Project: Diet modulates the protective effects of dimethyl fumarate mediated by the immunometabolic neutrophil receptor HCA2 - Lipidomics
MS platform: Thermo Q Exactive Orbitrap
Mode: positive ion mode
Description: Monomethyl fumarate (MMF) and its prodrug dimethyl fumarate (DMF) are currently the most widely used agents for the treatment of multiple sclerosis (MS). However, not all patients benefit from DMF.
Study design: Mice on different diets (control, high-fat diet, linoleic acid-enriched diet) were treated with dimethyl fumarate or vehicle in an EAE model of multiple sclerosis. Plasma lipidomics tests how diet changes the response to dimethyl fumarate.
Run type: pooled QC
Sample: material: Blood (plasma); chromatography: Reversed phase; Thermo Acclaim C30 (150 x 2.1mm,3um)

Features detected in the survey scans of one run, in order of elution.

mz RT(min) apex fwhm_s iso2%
996.939 22.32 1.2e5 18 -
1041.966 22.32 1.2e5 14 -
978.806 22.32 1.1e5 250 -
488.875 22.32 1.1e5 204 -
1263.196 22.35 1.5e6 8 48
1268.151 22.35 3.2e5 6 43
673.654 22.35 3.1e5 8 -
885.830 22.35 2.5e5 10 -
888.881 22.35 1.9e5 11 -
932.907 22.35 1.8e5 11 -
880.878 22.35 1.7e5 8 -
893.835 22.35 1.5e5 13 -
937.861 22.35 1.4e5 13 -
706.853 22.35 1.3e5 473 -
624.850 22.35 1.3e5 420 -
946.924 22.37 1.1e6 13 22
951.879 22.37 1.0e6 14 22
976.933 22.37 8.3e5 11 21
950.917 22.37 5.2e5 14 19
1002.948 22.37 4.2e5 11 -
981.889 22.37 3.2e5 9 21
862.864 22.37 2.5e5 11 -
867.820 22.37 2.3e5 13 -
1007.905 22.37 1.8e5 11 27
1028.964 22.37 1.7e5 11 -
972.939 22.40 4.5e5 14 25
1343.246 22.40 2.8e5 11 -
955.873 22.40 2.2e5 12 23
1081.001 22.40 1.1e5 8 -
647.638 22.42 8.6e5 11 -
977.894 22.42 3.8e5 14 -
675.669 22.42 1.4e5 11 -
1213.001 22.42 1.3e5 8 -
841.802 22.42 1.2e5 9 -
836.849 22.42 1.1e5 11 -
925.863 22.45 1.7e6 9 23
920.908 22.45 1.3e6 9 21
872.778 22.45 3.0e5 6 -
896.775 22.45 2.2e5 6 -
621.623 22.47 1.0e6 9 10
899.848 22.50 1.1e6 10 21
894.893 22.50 7.0e5 8 21
1016.967 22.50 6.0e5 12 26
649.655 22.50 2.5e5 8 -
1068.999 22.50 1.7e5 12 -
990.951 22.53 9.6e5 8 26
995.907 22.53 5.4e5 9 24
1095.015 22.53 3.0e5 9 32
1021.922 22.53 2.9e5 12 30
1042.982 22.53 2.9e5 10 -
1047.937 22.53 1.6e5 10 -
965.938 22.55 2.9e5 11 -
969.891 22.55 2.5e5 9 22
1099.970 22.55 1.6e5 9 36
939.880 22.58 1.2e5 9 -
1331.261 22.63 4.7e5 9 55
1336.215 22.63 1.5e5 9 54
1030.982 22.63 1.3e5 14 -
913.866 22.63 1.1e5 9 -
1056.997 22.65 1.1e5 12 -
1004.966 22.67 1.7e5 12 -
979.910 22.70 2.2e5 16 22
974.956 22.70 2.0e5 15 -
953.895 22.75 5.2e5 9 21
948.939 22.75 4.0e5 9 22
675.670 22.75 1.6e5 11 -
1097.029 22.78 2.9e5 9 32
649.655 22.78 2.7e5 9 13
1049.954 22.78 1.9e5 13 26
1101.985 22.78 1.6e5 9 32
927.878 22.80 3.9e5 8 22
1044.998 22.80 3.5e5 13 28
1071.014 22.80 3.2e5 10 30
922.923 22.80 2.3e5 8 24
1075.969 22.80 1.7e5 10 -
1018.983 22.83 3.5e5 10 27
1123.046 22.83 2.8e5 9 33
1023.937 22.83 2.0e5 10 26
1128.001 22.83 1.5e5 9 34
992.966 22.88 1.8e5 10 25
913.933 22.88 1.3e5 86 -
1085.029 22.95 1.3e5 11 -
1111.045 22.95 1.2e5 9 -
1077.984 23.07 2.0e5 10 27
981.925 23.07 1.4e5 10 28
1125.060 23.09 3.6e5 10 32
1099.045 23.09 3.4e5 13 35
1073.029 23.09 3.4e5 10 29
1130.015 23.09 2.1e5 10 28
941.965 23.09 1.2e5 108 -
1104.000 23.12 1.9e5 13 35
1047.013 23.14 1.8e5 12 28
955.908 23.14 1.3e5 9 23
1020.996 23.19 1.9e5 12 25
1025.951 23.19 1.1e5 10 28
316.188 23.31 3.7e5 903 -
1127.075 23.36 2.2e5 11 35
1132.030 23.36 1.4e5 11 32
874.791 23.38 4.4e5 7 -
695.577 23.38 4.2e5 7 14
900.807 23.38 2.6e5 7 -
879.746 23.38 2.2e5 14 -
690.622 23.38 2.1e5 7 -
872.776 23.38 2.0e5 7 -
848.775 23.38 1.7e5 8 -
903.748 23.38 1.4e5 43 -
877.733 23.38 1.1e5 48 -
1101.060 23.40 2.5e5 10 31
1106.015 23.40 1.7e5 10 30
690.621 24.82 2.1e5 6 -
685.437 25.29 1.1e5 874 -
1501.422 25.37 1.1e5 12 77
369.352 26.08 2.9e5 6 -
874.789 26.08 2.2e5 6 -
876.803 26.08 2.2e5 6 -
695.576 26.08 2.0e5 6 -
690.621 26.08 1.8e5 9 -
898.791 26.08 1.8e5 6 -
900.804 26.08 1.6e5 6 -
879.743 26.08 1.2e5 6 -
541.874 31.30 1.2e5 45 -
593.531 34.02 1.6e5 763 -
605.605 35.62 1.6e5 784 -
521.530 35.74 1.1e5 370 -
692.710 36.02 1.4e5 362 -
495.904 36.14 1.9e5 39 -
509.920 36.14 1.9e5 65 -
495.868 36.14 1.4e5 26 -
587.915 36.14 1.3e5 21 -
527.858 36.14 1.2e5 20 -
520.527 36.18 2.8e5 403 -
581.587 36.23 1.8e5 387 -
548.558 36.23 1.6e5 335 -
464.464 36.27 5.9e5 440 -
524.522 36.27 4.6e5 419 -
636.647 36.27 2.5e5 386 -
553.556 36.27 2.1e5 404 -
492.496 36.34 5.5e5 414 -
465.467 36.47 2.2e5 406 -
552.553 36.54 5.4e5 411 -
580.584 36.54 3.8e5 394 -
637.650 36.54 1.2e5 344 -
608.616 36.56 3.1e5 408 -
493.499 36.56 2.1e5 368 -
664.678 36.56 1.8e5 375 -
1002.843 36.69 4.5e5 9 -
510.506 36.69 1.9e5 230 -
1090.808 36.69 1.8e5 7 -
482.473 36.69 1.7e5 9 -
1342.780 36.69 1.7e5 7 -
538.538 36.69 1.6e5 382 -
565.499 36.69 1.3e5 734 -
566.569 36.69 1.3e5 379 -
1016.858 36.69 1.2e5 11 -
709.869 36.69 1.2e5 9 -
852.851 36.74 1.0e6 11 -
702.861 36.74 9.8e5 9 -
988.826 36.74 9.7e5 7 -
634.874 36.74 9.7e5 11 -
784.864 36.74 9.4e5 9 -
920.839 36.74 9.4e5 9 -
566.887 36.74 8.9e5 11 -
648.890 36.74 8.6e5 11 -
716.877 36.74 8.6e5 11 -
430.912 36.74 8.5e5 9 -
1056.813 36.74 8.4e5 7 -
770.849 36.74 8.3e5 11 -
580.902 36.74 8.2e5 11 -
838.836 36.74 7.9e5 9 -
906.823 36.74 7.9e5 9 -
498.899 36.74 7.8e5 11 -
256.299 36.74 7.5e5 11 -
444.928 36.74 7.5e5 11 -
974.810 36.74 7.4e5 7 -
1124.801 36.74 6.7e5 7 -
512.915 36.74 6.6e5 11 -
1042.798 36.74 5.9e5 9 -
1192.788 36.74 5.7e5 9 -
866.868 36.74 5.2e5 11 -
1070.830 36.74 4.9e5 7 -
1110.784 36.74 4.8e5 9 -
934.855 36.74 4.5e5 11 -
1260.775 36.74 4.5e5 9 -
1138.818 36.74 4.0e5 9 -
1178.772 36.74 3.4e5 9 -
730.893 36.74 3.4e5 11 -
798.880 36.74 3.3e5 11 -
1328.763 36.74 3.3e5 7 -
662.905 36.74 3.2e5 11 -
1206.806 36.74 2.8e5 9 -
594.918 36.74 2.7e5 11 -
1274.793 36.74 2.6e5 9 -
458.943 36.74 2.6e5 11 -
913.831 36.74 2.5e5 10 -
509.883 36.74 2.4e5 12 -
1396.750 36.74 2.4e5 7 -
526.931 36.74 2.4e5 11 -
1246.759 36.74 2.3e5 9 -
947.824 36.74 2.3e5 9 -
886.845 36.74 2.3e5 7 -
